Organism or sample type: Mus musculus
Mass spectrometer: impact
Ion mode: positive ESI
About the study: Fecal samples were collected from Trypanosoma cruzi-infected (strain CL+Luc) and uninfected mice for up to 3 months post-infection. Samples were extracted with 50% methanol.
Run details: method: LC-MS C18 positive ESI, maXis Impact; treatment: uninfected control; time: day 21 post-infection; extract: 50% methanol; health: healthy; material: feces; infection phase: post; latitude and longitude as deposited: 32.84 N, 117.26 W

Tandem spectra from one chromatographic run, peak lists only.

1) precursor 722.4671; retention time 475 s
m/z | 81.0380 | 108.0901 | 115.0810 | 117.0973 | 131.0771 | 133.0879 | 157.1075 | 175.1382 | 186.1285 | 233.1787 | 313.2034 | 377.1783 | 389.2545 | 429.2917 | 435.2267 | 493.2661 | 551.3043 | 609.3478 | 667.3851 | 720.4315 | 720.4885 | 722.4631
Abundance | 15 | 14 | 17 | 70 | 18 | 20 | 27 | 46 | 18 | 32 | 32 | 21 | 21 | 21 | 26 | 17 | 30 | 32 | 19 | 15 | 16 | 1000

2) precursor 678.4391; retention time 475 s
m/z | 103.0451 | 108.0922 | 117.0962 | 133.0915 | 157.1302 | 175.1360 | 233.1800 | 289.1304 | 313.2000 | 331.2071 | 347.1700 | 389.2528 | 405.2086 | 447.2940 | 463.2502 | 521.2964 | 579.3333 | 637.3831 | 649.4257 | 649.9404 | 676.4058 | 678.4379
Abundance | 24 | 11 | 55 | 10 | 11 | 21 | 22 | 10 | 12 | 10 | 10 | 16 | 20 | 15 | 12 | 18 | 17 | 15 | 11 | 18 | 32 | 1000

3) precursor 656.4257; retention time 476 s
m/z | 99.0861 | 103.0459 | 115.0810 | 117.0971 | 131.0764 | 157.1256 | 175.1373 | 186.1307 | 233.1774 | 313.1972 | 361.1895 | 389.2539 | 477.2708 | 535.3080 | 593.3472 | 620.4275 | 620.9100 | 627.4230 | 627.9211 | 628.4225 | 651.3909 | 656.4230
Abundance | 15 | 14 | 8 | 51 | 14 | 8 | 29 | 15 | 19 | 16 | 17 | 10 | 15 | 13 | 8 | 8 | 12 | 9 | 12 | 9 | 19 | 1000

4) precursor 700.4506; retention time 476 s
m/z | 87.0494 | 115.0804 | 117.0964 | 133.0904 | 147.0702 | 157.1097 | 158.0799 | 175.1371 | 177.1192 | 233.1796 | 331.2141 | 371.2428 | 389.2574 | 391.1990 | 447.2975 | 565.3241 | 623.3613 | 653.4152 | 671.4542 | 671.9541 | 681.3990 | 700.4509
Abundance | 10 | 11 | 50 | 15 | 10 | 16 | 12 | 44 | 10 | 26 | 12 | 10 | 15 | 15 | 15 | 11 | 27 | 9 | 10 | 11 | 19 | 1000

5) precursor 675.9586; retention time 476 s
m/z | 87.0509 | 103.0442 | 108.0927 | 117.0964 | 131.0774 | 133.0892 | 157.1060 | 175.1378 | 233.1796 | 291.2185 | 313.2017 | 347.1727 | 405.2099 | 429.2891 | 463.2501 | 521.2911 | 579.3346 | 637.3784 | 642.4307 | 649.4435 | 672.4507 | 672.9505
Abundance | 248 | 226 | 322 | 1000 | 318 | 190 | 287 | 525 | 222 | 194 | 205 | 284 | 302 | 222 | 371 | 375 | 200 | 242 | 218 | 350 | 896 | 291

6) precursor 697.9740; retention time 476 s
m/z | 99.0859 | 103.0452 | 115.0809 | 117.0963 | 133.0905 | 157.1110 | 157.1263 | 175.1365 | 186.1278 | 233.1803 | 333.1532 | 349.2658 | 367.1995 | 389.2586 | 391.1980 | 623.3597 | 671.4501 | 681.4128 | 693.9609 | 694.4647 | 694.9700 | 695.4693
Abundance | 92 | 129 | 126 | 406 | 115 | 80 | 68 | 278 | 103 | 116 | 94 | 66 | 72 | 92 | 75 | 98 | 101 | 71 | 234 | 1000 | 356 | 245

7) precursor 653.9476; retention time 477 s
m/z | 87.0504 | 103.0438 | 115.0810 | 117.0962 | 157.1276 | 175.1382 | 205.1102 | 233.1766 | 313.1980 | 361.1873 | 389.2518 | 419.2243 | 477.2667 | 535.3068 | 593.3536 | 620.4097 | 627.4236 | 627.9133 | 650.4330 | 650.9415 | 651.3936 | 652.4015
Abundance | 202 | 260 | 285 | 1000 | 188 | 799 | 195 | 369 | 234 | 471 | 325 | 313 | 299 | 369 | 375 | 218 | 433 | 222 | 392 | 222 | 436 | 190

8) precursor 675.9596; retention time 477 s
m/z | 87.0494 | 99.0851 | 103.0442 | 117.0958 | 131.0751 | 133.0904 | 157.1084 | 175.1378 | 186.1274 | 233.1782 | 331.2142 | 347.1709 | 389.2498 | 405.2165 | 463.2547 | 579.3381 | 637.3843 | 649.4379 | 649.9337 | 672.4498 | 672.9481 | 673.4492
Abundance | 141 | 208 | 206 | 720 | 245 | 154 | 164 | 535 | 241 | 266 | 193 | 125 | 170 | 212 | 148 | 263 | 158 | 403 | 148 | 1000 | 439 | 164

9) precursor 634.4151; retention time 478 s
m/z | 99.0859 | 103.0445 | 108.0920 | 117.0955 | 157.1240 | 161.0874 | 175.1380 | 233.1803 | 313.2041 | 371.2445 | 375.2020 | 389.2559 | 433.2415 | 491.2849 | 549.3327 | 598.4084 | 605.4056 | 605.9065 | 607.3666 | 631.4065 | 631.4524 | 634.4119
Abundance | 11 | 19 | 9 | 34 | 8 | 12 | 46 | 12 | 10 | 10 | 19 | 15 | 13 | 28 | 10 | 12 | 24 | 13 | 10 | 11 | 15 | 1000

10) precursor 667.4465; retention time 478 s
m/z | 99.0864 | 103.0442 | 115.0826 | 117.0964 | 157.1252 | 175.1367 | 233.1811 | 331.2186 | 389.2593 | 405.2100 | 447.2958 | 463.2576 | 565.3511 | 579.3371 | 623.3990 | 634.4047 | 637.3788 | 664.4111 | 664.9134 | 665.4291 | 665.4993 | 665.9207
Abundance | 190 | 176 | 153 | 454 | 183 | 559 | 238 | 140 | 142 | 146 | 144 | 243 | 189 | 161 | 148 | 155 | 248 | 1000 | 587 | 432 | 596 | 215

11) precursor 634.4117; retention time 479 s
m/z | 103.0445 | 117.0967 | 157.1061 | 157.1271 | 175.1390 | 233.1788 | 313.2021 | 371.2410 | 375.2012 | 389.2518 | 433.2406 | 434.2454 | 447.2978 | 491.2858 | 505.3340 | 549.3281 | 605.4071 | 605.9139 | 607.3673 | 608.3731 | 631.4352 | 634.4120
Abundance | 21 | 44 | 11 | 8 | 19 | 14 | 13 | 8 | 19 | 10 | 21 | 9 | 9 | 12 | 7 | 13 | 20 | 11 | 13 | 7 | 10 | 1000

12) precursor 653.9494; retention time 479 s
m/z | 103.0407 | 115.0803 | 117.0956 | 131.0752 | 157.1282 | 175.1360 | 186.1276 | 205.1109 | 233.1790 | 331.2140 | 361.1861 | 389.2464 | 419.2242 | 477.2708 | 535.3143 | 593.3542 | 627.4250 | 627.9280 | 628.4312 | 650.4362 | 650.9365 | 651.4174
Abundance | 204 | 294 | 1000 | 224 | 221 | 728 | 291 | 195 | 314 | 297 | 300 | 244 | 498 | 350 | 378 | 330 | 565 | 220 | 187 | 737 | 523 | 434

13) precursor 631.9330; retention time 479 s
m/z | 108.0907 | 115.0797 | 117.0965 | 131.0756 | 157.1260 | 175.1385 | 233.1781 | 291.2216 | 313.2039 | 317.1584 | 375.2027 | 389.2540 | 433.2530 | 434.2474 | 491.2816 | 549.3241 | 598.8983 | 605.4078 | 605.9076 | 607.3680 | 628.4253 | 628.9151
Abundance | 464 | 219 | 1000 | 308 | 289 | 721 | 522 | 275 | 442 | 289 | 393 | 621 | 250 | 223 | 680 | 541 | 228 | 585 | 692 | 517 | 408 | 252

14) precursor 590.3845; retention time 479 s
m/z | 81.0346 | 103.0799 | 117.0977 | 131.0747 | 175.1368 | 186.1283 | 331.2136 | 343.1666 | 389.2552 | 390.2592 | 403.2291 | 411.3597 | 412.3697 | 447.2955 | 505.3328 | 533.3619 | 554.3742 | 554.8742 | 555.3795 | 569.3151 | 577.3616 | 590.3828
Abundance | 25 | 21 | 52 | 86 | 27 | 16 | 16 | 16 | 46 | 20 | 17 | 21 | 20 | 36 | 17 | 28 | 377 | 260 | 144 | 18 | 23 | 1000

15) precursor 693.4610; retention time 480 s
m/z | 117.0967 | 131.0745 | 133.0911 | 157.1112 | 175.1372 | 186.1262 | 233.1752 | 313.2037 | 331.2155 | 389.2568 | 493.2952 | 609.3792 | 656.4226 | 656.9305 | 657.4265 | 667.4203 | 689.9333 | 690.4308 | 691.3583 | 691.4371 | 693.4612
Abundance | 85 | 80 | 30 | 26 | 79 | 32 | 27 | 29 | 23 | 38 | 30 | 28 | 47 | 41 | 27 | 32 | 47 | 570 | 34 | 303 | 1000

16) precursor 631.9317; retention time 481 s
m/z | 87.0487 | 103.0452 | 117.0966 | 131.0752 | 157.1075 | 157.1285 | 175.1379 | 176.1412 | 186.1275 | 233.1812 | 313.2036 | 375.2058 | 433.2403 | 447.2883 | 491.2883 | 549.3260 | 605.4067 | 605.9127 | 607.3722 | 628.4234 | 628.9303 | 629.4333
Abundance | 287 | 471 | 974 | 268 | 352 | 303 | 645 | 256 | 299 | 354 | 301 | 392 | 573 | 408 | 388 | 425 | 701 | 423 | 530 | 1000 | 683 | 388

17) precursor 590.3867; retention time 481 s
m/z | 99.0837 | 117.0968 | 131.0746 | 133.0921 | 175.1376 | 230.1227 | 277.2214 | 313.1900 | 387.3239 | 389.2564 | 403.2299 | 411.3611 | 554.3748 | 554.8796 | 555.3806 | 555.8770 | 564.3900 | 577.3575 | 587.3931 | 587.5453 | 588.3522 | 590.3837
Abundance | 23 | 71 | 99 | 29 | 60 | 23 | 31 | 25 | 27 | 48 | 24 | 57 | 410 | 282 | 123 | 48 | 26 | 27 | 28 | 33 | 25 | 1000

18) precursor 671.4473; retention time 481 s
m/z | 87.0491 | 103.0446 | 117.0958 | 131.0765 | 133.0888 | 157.1056 | 175.1374 | 177.1137 | 186.1297 | 233.1767 | 331.2141 | 333.1964 | 611.0634 | 623.3954 | 634.4106 | 634.9109 | 635.4196 | 667.9190 | 668.4149 | 668.9218 | 669.4266 | 671.4443
Abundance | 35 | 28 | 90 | 65 | 42 | 30 | 71 | 53 | 28 | 28 | 26 | 32 | 25 | 31 | 123 | 46 | 61 | 49 | 27 | 36 | 37 | 1000

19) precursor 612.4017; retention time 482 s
m/z | 99.0847 | 117.0604 | 117.0959 | 157.1276 | 175.0993 | 175.1374 | 186.1122 | 233.1801 | 331.1758 | 331.2134 | 371.2231 | 389.2148 | 447.2623 | 505.3035 | 552.0289 | 563.3375 | 577.3963 | 583.3916 | 583.8974 | 584.4049 | 612.3978
Abundance | 10 | 8 | 33 | 10 | 11 | 28 | 7 | 13 | 8 | 10 | 7 | 17 | 18 | 14 | 7 | 19 | 11 | 36 | 36 | 16 | 1000

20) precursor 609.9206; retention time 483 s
m/z | 99.0858 | 115.0797 | 117.0602 | 117.0964 | 157.1277 | 175.1388 | 233.1795 | 331.1765 | 331.2154 | 371.2389 | 389.2248 | 389.2506 | 447.2606 | 505.3009 | 563.3469 | 576.3956 | 583.3982 | 583.8990 | 606.4078 | 606.7238 | 607.0604 | 607.4047
Abundance | 346 | 240 | 471 | 958 | 238 | 877 | 499 | 240 | 259 | 372 | 321 | 429 | 353 | 351 | 397 | 240 | 1000 | 568 | 411 | 233 | 464 | 397

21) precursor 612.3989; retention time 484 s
m/z | 87.0511 | 117.0594 | 117.0962 | 157.1077 | 157.1275 | 175.1389 | 233.1813 | 313.1999 | 331.1765 | 331.2141 | 389.2194 | 390.2573 | 447.2561 | 447.2968 | 487.2952 | 505.3069 | 563.3483 | 564.3459 | 583.3953 | 583.9008 | 584.4004 | 612.3978
Abundance | 12 | 21 | 46 | 9 | 9 | 31 | 14 | 22 | 11 | 13 | 21 | 8 | 23 | 18 | 9 | 14 | 25 | 9 | 44 | 27 | 13 | 1000

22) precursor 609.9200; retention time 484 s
m/z | 108.0906 | 117.0594 | 117.0965 | 175.1045 | 175.1354 | 233.1772 | 279.2338 | 313.1990 | 326.2155 | 371.2433 | 389.2203 | 389.2513 | 447.2544 | 447.2931 | 505.2939 | 563.3414 | 583.3967 | 583.8961 | 584.3929 | 606.9076 | 607.4374 | 608.4119
Abundance | 242 | 321 | 631 | 213 | 629 | 288 | 204 | 481 | 277 | 205 | 362 | 327 | 508 | 293 | 260 | 354 | 1000 | 558 | 242 | 349 | 213 | 239

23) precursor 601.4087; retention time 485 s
m/z | 117.0972 | 175.1401 | 319.2001 | 325.2155 | 337.2089 | 338.2101 | 339.2160 | 355.2187 | 389.2183 | 505.3042 | 599.4278
Abundance | 50 | 69 | 214 | 159 | 1000 | 150 | 44 | 124 | 44 | 43 | 125

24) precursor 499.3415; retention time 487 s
m/z | 177.0941 | 481.3468 | 496.3246 | 497.3227 | 497.3626 | 499.3421
Abundance | 43 | 40 | 40 | 156 | 344 | 1000

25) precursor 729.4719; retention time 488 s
m/z | 81.0363 | 87.0510 | 99.0859 | 103.0441 | 115.0807 | 117.0962 | 157.1101 | 157.1281 | 175.1374 | 186.1295 | 233.1784 | 313.2026 | 331.2124 | 389.2507 | 391.1961 | 447.2957 | 449.2426 | 507.2829 | 565.3206 | 623.3641 | 681.4074 | 729.4720
Abundance | 14 | 31 | 22 | 18 | 21 | 90 | 26 | 18 | 46 | 25 | 30 | 19 | 27 | 22 | 26 | 19 | 15 | 25 | 22 | 32 | 21 | 1000

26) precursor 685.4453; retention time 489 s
m/z | 99.0860 | 103.0439 | 117.0963 | 157.1079 | 157.1271 | 175.1377 | 186.1275 | 233.1783 | 313.2005 | 331.2066 | 361.1872 | 371.2469 | 389.2524 | 419.2289 | 447.2950 | 477.2701 | 535.3135 | 593.3522 | 594.3597 | 651.3937 | 656.4474 | 685.4453
Abundance | 16 | 21 | 49 | 18 | 13 | 30 | 13 | 20 | 13 | 10 | 21 | 11 | 22 | 17 | 19 | 22 | 12 | 23 | 11 | 28 | 13 | 1000

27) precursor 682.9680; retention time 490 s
m/z | 99.0865 | 103.0437 | 108.0918 | 115.0802 | 117.0965 | 157.1264 | 175.1362 | 186.1276 | 205.1087 | 233.1776 | 313.1994 | 361.1884 | 371.2454 | 389.2520 | 419.2253 | 447.2939 | 477.2698 | 535.3113 | 593.3567 | 651.4018 | 656.4407 | 679.4545
Abundance | 280 | 364 | 282 | 197 | 1000 | 191 | 872 | 251 | 175 | 458 | 176 | 346 | 267 | 360 | 441 | 254 | 415 | 281 | 306 | 285 | 302 | 383

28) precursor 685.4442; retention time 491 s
m/z | 103.0450 | 117.0964 | 131.0751 | 157.1089 | 175.1374 | 186.1298 | 205.1101 | 233.1797 | 255.1611 | 313.2021 | 331.2108 | 361.1859 | 389.2541 | 419.2263 | 447.2925 | 477.2667 | 535.3143 | 593.3504 | 651.3961 | 656.4484 | 656.9459 | 685.4451
Abundance | 17 | 45 | 12 | 19 | 53 | 12 | 13 | 22 | 11 | 15 | 13 | 21 | 25 | 22 | 12 | 19 | 14 | 18 | 24 | 15 | 16 | 1000

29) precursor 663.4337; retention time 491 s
m/z | 103.0455 | 117.0958 | 157.1085 | 157.1236 | 161.0864 | 175.1384 | 186.1295 | 233.1779 | 255.1602 | 313.2007 | 331.2121 | 375.2012 | 389.2557 | 433.2428 | 447.2964 | 491.2858 | 549.3251 | 607.3737 | 634.4326 | 638.4917 | 661.4581 | 663.4318
Abundance | 15 | 39 | 13 | 12 | 13 | 30 | 22 | 13 | 11 | 19 | 13 | 17 | 11 | 25 | 21 | 18 | 19 | 21 | 17 | 12 | 12 | 1000

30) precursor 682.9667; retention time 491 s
m/z | 99.0860 | 103.0443 | 117.0958 | 157.1070 | 157.1287 | 175.1374 | 205.1115 | 233.1779 | 361.1896 | 371.2435 | 389.2555 | 419.2306 | 477.2640 | 505.3479 | 535.3163 | 593.3494 | 651.3953 | 652.3963 | 656.4417 | 679.4650 | 679.9611 | 680.4662
Abundance | 332 | 429 | 1000 | 319 | 221 | 586 | 235 | 389 | 251 | 217 | 290 | 345 | 354 | 228 | 405 | 381 | 368 | 240 | 331 | 614 | 703 | 295

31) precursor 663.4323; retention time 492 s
m/z | 99.0859 | 103.0449 | 115.0825 | 117.0950 | 157.1115 | 175.1384 | 186.1298 | 233.1785 | 313.2005 | 375.1985 | 389.2546 | 433.2434 | 447.3005 | 491.2878 | 549.3253 | 607.3729 | 608.3668 | 634.4259 | 634.9434 | 660.4328 | 661.4688 | 663.4319
Abundance | 19 | 22 | 14 | 41 | 18 | 52 | 18 | 16 | 18 | 20 | 17 | 25 | 21 | 21 | 25 | 20 | 11 | 18 | 16 | 12 | 13 | 1000

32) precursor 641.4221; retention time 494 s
m/z | 99.0855 | 108.0923 | 117.0952 | 131.0782 | 157.1089 | 175.1391 | 186.1252 | 233.1781 | 313.2038 | 331.2100 | 371.2406 | 389.2193 | 389.2545 | 447.2599 | 505.3064 | 563.3644 | 581.3743 | 612.4175 | 612.9127 | 613.4231 | 621.3864 | 641.4182
Abundance | 13 | 11 | 60 | 17 | 21 | 28 | 11 | 27 | 14 | 15 | 10 | 11 | 18 | 29 | 20 | 14 | 16 | 42 | 20 | 24 | 15 | 1000

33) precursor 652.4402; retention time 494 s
m/z | 99.0880 | 103.0449 | 117.0951 | 157.1286 | 161.0843 | 175.1369 | 233.1789 | 313.1974 | 375.2033 | 389.2513 | 419.2610 | 491.2885 | 549.3189 | 596.0610 | 596.3842 | 607.3689 | 608.3914 | 648.9140 | 649.4064 | 649.9095 | 650.0791 | 650.4191
Abundance | 227 | 319 | 686 | 282 | 310 | 1000 | 461 | 293 | 259 | 236 | 257 | 362 | 268 | 236 | 243 | 406 | 239 | 333 | 725 | 264 | 422 | 667

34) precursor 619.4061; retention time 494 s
m/z | 103.0819 | 115.0803 | 117.0955 | 131.0741 | 175.1318 | 177.1167 | 233.1786 | 389.2545 | 403.2398 | 461.2781 | 540.0090 | 558.0204 | 583.3924 | 583.8965 | 584.4027 | 584.9041 | 597.7194 | 616.3950 | 616.4526 | 617.3972 | 617.4357 | 619.4056
Abundance | 46 | 98 | 58 | 114 | 37 | 37 | 86 | 46 | 40 | 40 | 57 | 45 | 418 | 246 | 115 | 37 | 42 | 47 | 41 | 40 | 46 | 1000

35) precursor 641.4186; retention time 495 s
m/z | 115.0812 | 117.0585 | 117.0966 | 157.1089 | 175.1035 | 175.1375 | 233.1788 | 313.2012 | 389.2148 | 389.2491 | 447.2631 | 447.2975 | 448.2741 | 505.3007 | 563.3463 | 564.3381 | 612.4156 | 612.9213 | 613.4239 | 621.3824 | 622.3865 | 641.4192
Abundance | 11 | 10 | 42 | 15 | 13 | 20 | 13 | 11 | 19 | 20 | 18 | 15 | 10 | 25 | 16 | 9 | 33 | 21 | 14 | 27 | 10 | 1000

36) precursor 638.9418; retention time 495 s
m/z | 99.0848 | 108.0911 | 115.0820 | 117.0609 | 117.0961 | 157.1255 | 175.1352 | 233.1821 | 313.2023 | 389.2149 | 389.2519 | 447.2592 | 505.3036 | 563.3495 | 612.4186 | 612.9186 | 621.3821 | 622.3887 | 635.4316 | 635.7410 | 635.9373 | 636.4045
Abundance | 216 | 213 | 353 | 201 | 1000 | 411 | 563 | 430 | 290 | 376 | 261 | 401 | 286 | 415 | 843 | 482 | 376 | 289 | 379 | 228 | 202 | 218

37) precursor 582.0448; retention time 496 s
m/z | 89.0648 | 117.0957 | 133.0895 | 157.1255 | 175.1370 | 186.1285 | 313.2011 | 331.2103 | 389.2530 | 426.2563 | 447.2963 | 461.2738 | 484.2977 | 503.3240 | 505.3425 | 539.2857 | 539.3195 | 563.3729 | 579.3585 | 580.0444 | 580.3792 | 582.0438
Abundance | 84 | 176 | 90 | 102 | 144 | 72 | 64 | 91 | 197 | 61 | 174 | 70 | 62 | 79 | 57 | 67 | 70 | 56 | 69 | 62 | 60 | 1000

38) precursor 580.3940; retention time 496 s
m/z | 99.0855 | 108.0969 | 115.0826 | 117.0957 | 133.0929 | 146.0641 | 157.1088 | 157.1278 | 175.1375 | 233.1770 | 313.1959 | 371.2450 | 389.2515 | 447.2922 | 448.2995 | 481.2683 | 505.3350 | 539.3057 | 563.3755 | 564.3842 | 577.0385 | 577.3571
Abundance | 437 | 399 | 399 | 1000 | 525 | 382 | 576 | 546 | 811 | 407 | 395 | 466 | 794 | 819 | 365 | 433 | 836 | 613 | 592 | 353 | 391 | 563

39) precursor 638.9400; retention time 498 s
m/z | 108.0913 | 117.0599 | 117.0957 | 157.1108 | 157.1259 | 175.1375 | 186.1304 | 331.1743 | 389.2153 | 389.2513 | 393.0913 | 447.2578 | 505.3004 | 525.1785 | 563.3416 | 581.2425 | 612.4195 | 612.9196 | 613.4168 | 621.3920 | 635.4285 | 635.9304
Abundance | 281 | 428 | 749 | 319 | 281 | 672 | 341 | 321 | 390 | 312 | 404 | 354 | 488 | 362 | 390 | 1000 | 648 | 590 | 271 | 343 | 800 | 398

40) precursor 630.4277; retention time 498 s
m/z | 87.0520 | 99.0866 | 108.0898 | 117.0945 | 133.0916 | 157.1090 | 175.0980 | 175.1374 | 233.1789 | 313.2062 | 389.2216 | 429.2910 | 447.2535 | 447.2908 | 505.3036 | 563.3430 | 591.4022 | 607.4173 | 621.3914 | 627.3897 | 627.4579 | 628.4485
Abundance | 413 | 328 | 278 | 1000 | 407 | 357 | 567 | 626 | 346 | 275 | 610 | 284 | 854 | 418 | 870 | 640 | 275 | 292 | 362 | 522 | 806 | 424

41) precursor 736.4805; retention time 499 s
m/z | 99.0863 | 103.0444 | 115.0818 | 117.0961 | 157.1121 | 157.1253 | 175.1372 | 186.1292 | 233.1763 | 313.2025 | 331.2099 | 389.2518 | 405.2148 | 447.2953 | 463.2542 | 521.2930 | 563.3762 | 579.3379 | 637.3752 | 695.4138 | 707.4883 | 736.4792
Abundance | 21 | 33 | 18 | 70 | 15 | 21 | 60 | 25 | 32 | 21 | 20 | 32 | 24 | 23 | 21 | 18 | 16 | 38 | 26 | 22 | 17 | 1000

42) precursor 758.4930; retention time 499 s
m/z | 81.0365 | 99.0847 | 115.0801 | 117.0963 | 133.0904 | 157.1082 | 157.1267 | 175.1373 | 186.1293 | 215.1506 | 233.1776 | 331.2079 | 333.1548 | 389.2538 | 391.1942 | 447.2945 | 449.2407 | 507.2796 | 565.3138 | 623.3613 | 739.4415 | 758.4932
Abundance | 15 | 16 | 14 | 82 | 25 | 35 | 21 | 66 | 33 | 16 | 37 | 22 | 23 | 31 | 27 | 29 | 19 | 16 | 16 | 29 | 31 | 1000

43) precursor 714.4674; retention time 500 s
m/z | 87.0490 | 99.0868 | 103.0445 | 115.0801 | 117.0962 | 157.1127 | 175.1365 | 186.1278 | 205.1103 | 233.1788 | 313.1978 | 361.1887 | 389.2542 | 419.2257 | 447.2962 | 477.2711 | 505.3351 | 535.3112 | 593.3513 | 651.3912 | 709.4354 | 714.4659
Abundance | 16 | 15 | 21 | 17 | 55 | 19 | 42 | 21 | 12 | 14 | 16 | 23 | 25 | 28 | 11 | 20 | 12 | 16 | 28 | 23 | 20 | 1000

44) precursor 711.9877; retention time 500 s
m/z | 87.0488 | 103.0454 | 108.0918 | 117.0957 | 137.1135 | 147.0713 | 157.1082 | 175.1386 | 186.1274 | 205.1100 | 233.1789 | 313.2020 | 361.1877 | 389.2529 | 419.2274 | 447.3015 | 477.2665 | 535.3087 | 593.3542 | 651.3848 | 708.4727 | 709.4343
Abundance | 195 | 227 | 373 | 1000 | 187 | 213 | 336 | 726 | 249 | 237 | 460 | 261 | 321 | 314 | 361 | 231 | 342 | 324 | 311 | 272 | 195 | 416

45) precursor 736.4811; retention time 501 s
m/z | 81.0369 | 87.0508 | 103.0446 | 117.0961 | 157.1079 | 157.1283 | 175.1376 | 186.1282 | 215.1517 | 233.1777 | 313.2018 | 331.2125 | 347.1681 | 389.2554 | 447.2952 | 463.2526 | 505.3371 | 521.2899 | 579.3340 | 637.3789 | 695.4218 | 736.4803
Abundance | 17 | 18 | 22 | 72 | 37 | 22 | 55 | 38 | 18 | 33 | 28 | 24 | 17 | 34 | 28 | 19 | 19 | 25 | 23 | 26 | 26 | 1000

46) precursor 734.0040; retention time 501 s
m/z | 87.0505 | 99.0866 | 103.0461 | 115.0805 | 117.0963 | 157.1090 | 157.1271 | 175.1376 | 186.1284 | 233.1800 | 313.2040 | 347.1708 | 389.2541 | 463.2517 | 505.3318 | 521.2936 | 579.3381 | 637.3781 | 695.4179 | 729.9946 | 730.4905 | 730.9886
Abundance | 204 | 280 | 213 | 274 | 866 | 251 | 428 | 717 | 221 | 608 | 260 | 253 | 445 | 232 | 260 | 215 | 392 | 340 | 334 | 215 | 1000 | 401

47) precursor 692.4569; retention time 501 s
m/z | 81.0376 | 99.0863 | 103.0456 | 115.0800 | 117.0953 | 157.1086 | 161.0865 | 175.1368 | 186.1286 | 233.1787 | 375.1997 | 389.2562 | 433.2421 | 447.2938 | 505.3391 | 549.3222 | 607.3631 | 663.4515 | 663.9455 | 665.4084 | 689.4365 | 692.4538
Abundance | 20 | 12 | 14 | 16 | 53 | 14 | 15 | 43 | 19 | 24 | 18 | 27 | 33 | 22 | 19 | 16 | 20 | 18 | 14 | 15 | 16 | 1000

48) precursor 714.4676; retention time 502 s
m/z | 103.0445 | 117.0962 | 157.1094 | 157.1268 | 172.0955 | 175.1368 | 186.1290 | 233.1793 | 313.2004 | 331.2135 | 361.1862 | 389.2524 | 419.2296 | 447.2953 | 477.2702 | 505.3384 | 535.3177 | 593.3600 | 651.3914 | 709.4380 | 710.4405 | 714.4678
Abundance | 22 | 52 | 15 | 14 | 13 | 45 | 19 | 17 | 19 | 16 | 21 | 26 | 29 | 21 | 21 | 13 | 20 | 18 | 23 | 20 | 14 | 1000

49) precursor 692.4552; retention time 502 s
m/z | 103.0455 | 115.0810 | 117.0963 | 157.1102 | 175.1375 | 186.1270 | 233.1783 | 313.2038 | 371.2391 | 375.2043 | 389.2534 | 433.2421 | 447.2969 | 491.2848 | 505.3436 | 549.3304 | 607.3654 | 663.4435 | 665.4145 | 666.4104 | 689.4418 | 692.4544
Abundance | 21 | 11 | 40 | 14 | 41 | 14 | 21 | 11 | 10 | 17 | 21 | 23 | 19 | 18 | 10 | 25 | 23 | 13 | 16 | 10 | 9 | 1000

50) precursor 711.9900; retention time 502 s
m/z | 99.0878 | 103.0445 | 115.0817 | 117.0970 | 157.1273 | 175.1371 | 186.1299 | 233.1797 | 313.2000 | 361.1913 | 389.2564 | 419.2273 | 447.2950 | 535.3126 | 593.3539 | 651.3970 | 708.4797 | 708.7892 | 708.9883 | 709.1274 | 709.4529 | 710.4366
Abundance | 305 | 299 | 231 | 1000 | 400 | 852 | 440 | 449 | 251 | 294 | 450 | 240 | 319 | 320 | 391 | 353 | 554 | 350 | 234 | 302 | 645 | 413

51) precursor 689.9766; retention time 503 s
m/z | 87.0499 | 103.0453 | 115.0801 | 117.0970 | 118.1005 | 157.1091 | 161.0855 | 175.1375 | 233.1781 | 331.2106 | 375.2078 | 389.2556 | 433.2440 | 447.2990 | 491.2900 | 549.3254 | 607.3679 | 663.4496 | 663.9533 | 665.4156 | 686.4623 | 686.9626
Abundance | 230 | 536 | 260 | 1000 | 287 | 381 | 400 | 988 | 397 | 321 | 569 | 438 | 478 | 452 | 349 | 356 | 298 | 250 | 250 | 352 | 290 | 273

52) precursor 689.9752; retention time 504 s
m/z | 99.0867 | 103.0444 | 117.0963 | 133.0908 | 157.1093 | 157.1272 | 161.0862 | 175.1376 | 186.1280 | 233.1787 | 291.2182 | 313.2005 | 375.2020 | 389.2516 | 433.2419 | 447.2928 | 491.2853 | 549.3273 | 607.3682 | 663.4523 | 665.4144 | 686.4625
Abundance | 181 | 309 | 1000 | 172 | 206 | 385 | 252 | 720 | 224 | 340 | 178 | 183 | 342 | 284 | 370 | 193 | 203 | 267 | 349 | 211 | 243 | 316

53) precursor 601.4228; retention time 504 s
m/z | 87.0502 | 89.0668 | 99.0859 | 115.0810 | 117.0957 | 133.0913 | 157.1268 | 175.1387 | 233.1782 | 313.2003 | 331.2126 | 371.2382 | 389.2531 | 447.2980 | 448.2983 | 505.3380 | 506.3405 | 563.3806 | 597.3488 | 599.3827 | 599.4394 | 599.6891
Abundance | 302 | 571 | 269 | 331 | 1000 | 421 | 431 | 843 | 548 | 588 | 469 | 297 | 654 | 819 | 340 | 452 | 281 | 455 | 502 | 355 | 353 | 369

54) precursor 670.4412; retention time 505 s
m/z | 99.0859 | 115.0798 | 117.0599 | 117.0964 | 131.0750 | 157.1068 | 175.1370 | 177.1185 | 186.1286 | 233.1773 | 313.2014 | 331.1772 | 331.2062 | 389.2465 | 447.2780 | 505.3287 | 563.3472 | 563.3839 | 621.3840 | 641.4357 | 641.9288 | 670.4395
Abundance | 28 | 14 | 36 | 46 | 25 | 18 | 62 | 15 | 26 | 27 | 23 | 26 | 23 | 29 | 17 | 31 | 27 | 14 | 17 | 30 | 22 | 1000

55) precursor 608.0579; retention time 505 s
m/z | 109.1071 | 115.0802 | 117.0969 | 135.1226 | 149.1371 | 157.1101 | 175.1405 | 179.1839 | 189.1664 | 217.1993 | 233.1791 | 257.2309 | 313.2075 | 331.2141 | 369.3523 | 370.3578 | 389.2531 | 447.2950 | 505.3385 | 563.3798 | 606.0555 | 606.3871
Abundance | 113 | 178 | 349 | 135 | 137 | 136 | 237 | 136 | 139 | 154 | 119 | 152 | 181 | 176 | 1000 | 380 | 305 | 279 | 202 | 168 | 294 | 408

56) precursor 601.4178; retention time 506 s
m/z | 108.0921 | 117.0954 | 133.0914 | 157.1265 | 175.1381 | 177.1172 | 186.1286 | 313.2028 | 331.2127 | 371.2433 | 389.2539 | 447.2951 | 481.2618 | 505.3389 | 513.3130 | 539.3037 | 563.3818 | 597.3466 | 599.3837 | 599.4289 | 599.6884 | 599.7227
Abundance | 340 | 959 | 420 | 310 | 827 | 377 | 300 | 596 | 611 | 416 | 927 | 1000 | 344 | 570 | 435 | 347 | 525 | 694 | 393 | 330 | 354 | 298

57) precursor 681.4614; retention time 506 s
m/z | 99.0865 | 103.0445 | 108.0910 | 115.0805 | 117.0967 | 133.0907 | 157.1084 | 157.1278 | 175.1373 | 233.1801 | 313.2020 | 389.2555 | 491.2818 | 549.3157 | 607.3658 | 677.9449 | 678.0685 | 678.4323 | 678.9110 | 678.9598 | 679.4409 | 679.7778
Abundance | 125 | 148 | 84 | 118 | 333 | 134 | 116 | 128 | 259 | 100 | 135 | 139 | 136 | 105 | 86 | 97 | 109 | 287 | 83 | 126 | 1000 | 802

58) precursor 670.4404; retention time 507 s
m/z | 99.0878 | 115.0811 | 117.0606 | 117.0957 | 157.1269 | 175.1375 | 186.1307 | 233.1779 | 255.1610 | 331.2108 | 371.2428 | 389.2211 | 389.2476 | 429.2837 | 447.2637 | 505.2972 | 563.3417 | 621.3795 | 641.4410 | 641.9402 | 642.4337 | 670.4402
Abundance | 23 | 12 | 19 | 47 | 17 | 37 | 11 | 16 | 10 | 13 | 11 | 37 | 29 | 13 | 29 | 23 | 26 | 18 | 34 | 24 | 12 | 1000

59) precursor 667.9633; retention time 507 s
m/z | 87.0508 | 117.0606 | 117.0964 | 157.1092 | 157.1279 | 175.1375 | 186.1301 | 233.1781 | 313.2036 | 389.2203 | 389.2500 | 447.2622 | 505.3014 | 563.3438 | 621.3881 | 641.4428 | 641.9396 | 664.4489 | 664.7669 | 665.0979 | 665.4365 | 665.7684
Abundance | 193 | 141 | 441 | 160 | 144 | 373 | 137 | 190 | 157 | 209 | 182 | 250 | 232 | 169 | 167 | 320 | 275 | 148 | 743 | 1000 | 586 | 264

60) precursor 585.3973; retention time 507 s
m/z | 89.0647 | 117.0965 | 133.0904 | 175.1372 | 233.1780 | 313.2035 | 331.2109 | 371.2468 | 389.2552 | 390.2602 | 404.7407 | 429.2852 | 433.7599 | 437.2407 | 447.2934 | 487.3293 | 495.2793 | 505.3321 | 520.8276 | 549.3466 | 553.3250 | 563.3780
Abundance | 293 | 949 | 930 | 686 | 240 | 447 | 319 | 310 | 1000 | 245 | 285 | 333 | 257 | 447 | 599 | 247 | 325 | 511 | 283 | 380 | 479 | 291

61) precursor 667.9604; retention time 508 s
m/z | 99.0865 | 117.0601 | 117.0948 | 157.1256 | 175.1370 | 233.1784 | 331.1742 | 331.2073 | 389.2157 | 389.2527 | 447.2576 | 505.3005 | 505.3319 | 563.3398 | 621.3894 | 641.4368 | 641.9413 | 664.4521 | 664.7633 | 665.0989 | 665.4344 | 665.7628
Abundance | 131 | 233 | 516 | 189 | 408 | 162 | 129 | 136 | 157 | 266 | 236 | 136 | 148 | 192 | 130 | 206 | 162 | 333 | 696 | 1000 | 673 | 224

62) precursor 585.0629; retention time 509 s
m/z | 99.0856 | 115.0811 | 117.0964 | 133.0901 | 144.0815 | 175.1371 | 255.1587 | 313.2029 | 331.2115 | 371.2396 | 389.2539 | 437.2386 | 447.2938 | 491.3027 | 495.2835 | 505.3378 | 549.3441 | 553.3273 | 581.7030 | 582.3761 | 582.8738 | 583.3953
Abundance | 260 | 324 | 699 | 404 | 336 | 575 | 326 | 281 | 235 | 352 | 1000 | 418 | 489 | 256 | 352 | 452 | 333 | 262 | 233 | 354 | 240 | 612

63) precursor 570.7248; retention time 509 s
m/z | 117.0959 | 133.0912 | 166.0942 | 175.1362 | 233.1762 | 255.1583 | 313.2023 | 331.2128 | 371.2403 | 389.2567 | 393.2096 | 440.2714 | 447.2985 | 448.2980 | 498.8162 | 505.3385 | 509.2990 | 563.3738 | 564.3818 | 567.3445 | 567.8676 | 568.3737
Abundance | 1000 | 475 | 289 | 522 | 238 | 372 | 380 | 462 | 322 | 581 | 492 | 248 | 583 | 231 | 315 | 695 | 313 | 376 | 317 | 575 | 216 | 436
